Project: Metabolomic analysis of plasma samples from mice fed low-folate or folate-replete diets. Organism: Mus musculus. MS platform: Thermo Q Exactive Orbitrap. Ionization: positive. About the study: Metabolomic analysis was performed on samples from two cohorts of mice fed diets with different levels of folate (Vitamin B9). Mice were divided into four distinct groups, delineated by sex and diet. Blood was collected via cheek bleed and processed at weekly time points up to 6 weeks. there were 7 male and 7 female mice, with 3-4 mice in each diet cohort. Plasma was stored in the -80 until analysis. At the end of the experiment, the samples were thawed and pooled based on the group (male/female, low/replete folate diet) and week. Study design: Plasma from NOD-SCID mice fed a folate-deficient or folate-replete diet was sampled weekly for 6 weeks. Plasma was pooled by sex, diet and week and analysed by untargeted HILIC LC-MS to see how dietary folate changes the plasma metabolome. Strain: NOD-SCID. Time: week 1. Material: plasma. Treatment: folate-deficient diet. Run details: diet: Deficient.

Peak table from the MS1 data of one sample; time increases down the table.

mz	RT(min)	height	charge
164.008	10.64	1.8e5	-
136.022	10.64	1.6e5	-
109.101	10.64	1.5e5	-
759.193	10.66	6.2e5	-
683.373	10.66	5.2e5	-
683.222	10.66	4.1e5	-
853.433	10.66	2.5e5	-
975.961	10.66	2.5e5	-
247.034	10.66	2.0e5	-
873.425	10.66	1.6e5	-
759.081	10.68	5.0e5	-
190.993	10.68	2.8e5	-
257.149	10.68	1.6e5	-
295.150	10.70	4.0e5	-
853.840	10.72	4.8e5	-
262.103	10.77	1.1e6	-
763.593	10.79	4.1e5	-
790.619	10.79	3.7e5	-
779.241	10.81	2.6e5	-
176.961	10.87	8.9e5	-
416.860	10.87	8.5e5	-
336.894	10.89	7.2e5	-
438.842	10.89	5.3e5	-
755.552	10.91	4.4e5	-
358.876	10.91	3.9e5	-
278.909	10.91	3.1e5	-
617.178	10.91	2.4e5	-
256.928	10.93	4.5e5	-
223.075	10.93	2.8e5	-
811.666	10.93	2.5e5	-
798.784	10.99	5.7e5	-
798.605	10.99	3.6e5	-
931.750	11.01	6.0e5	-
716.883	11.01	3.8e5	-
735.987	11.01	3.7e5	-
380.857	11.03	3.0e5	-
772.581	11.07	4.1e5	-
750.253	11.09	3.0e5	-
735.748	11.11	4.7e5	-
873.512	11.11	3.5e5	-
753.710	11.13	4.0e5	-
734.359	11.13	3.3e5	-
735.697	11.15	8.6e5	-
776.599	11.18	5.2e5	-
821.802	11.18	4.1e5	-
142.948	11.18	3.9e5	-
798.755	11.20	7.9e5	-
790.620	11.20	4.0e5	-
873.415	11.20	3.8e5	-
735.330	11.20	3.3e5	3
755.081	11.22	4.3e5	-
755.604	11.24	8.5e5	-
776.538	11.24	7.3e5	-
309.165	11.24	6.7e5	-
822.860	11.24	6.5e5	-
716.473	11.24	6.5e5	-
751.691	11.24	2.7e5	-
295.150	11.26	3.7e5	-
814.684	11.26	3.6e5	-
734.531	11.26	3.1e5	-
845.627	11.26	2.4e5	-
735.804	11.28	8.5e5	-
716.986	11.28	5.1e5	-
798.783	11.30	7.9e5	-
822.365	11.30	3.9e5	-
847.767	11.30	3.5e5	-
716.755	11.30	3.2e5	-
798.724	11.32	7.7e5	-
822.191	11.32	7.0e5	-
205.118	11.32	4.1e5	-
776.312	11.32	3.0e5	-
755.740	11.34	7.3e5	-
175.144	11.34	5.8e5	-
291.130	11.34	4.1e5	-
734.568	11.36	7.5e5	-
734.163	11.36	4.0e5	-
755.633	11.38	1.0e6	-
735.881	11.38	6.4e5	-
798.839	11.38	4.6e5	-
254.161	11.40	7.5e5	-
755.525	11.40	5.9e5	-
735.351	11.40	3.9e5	-
798.640	11.46	8.3e5	-
221.149	11.46	6.2e5	-
873.639	11.48	5.0e5	-
755.739	11.48	4.1e5	-
832.581	11.48	3.5e5	-
774.876	11.48	2.7e5	-
165.088	11.50	3.6e5	-
734.567	11.52	6.1e5	-
800.613	11.52	3.7e5	-
846.979	11.52	3.2e5	-
776.226	11.54	4.7e5	3
736.354	11.54	3.7e5	-
905.593	11.54	2.7e5	-
755.083	11.54	2.1e5	-
847.011	11.56	4.3e5	-
87.511	11.56	2.2e5	-
798.728	11.58	6.1e5	-
798.959	11.60	5.6e5	-
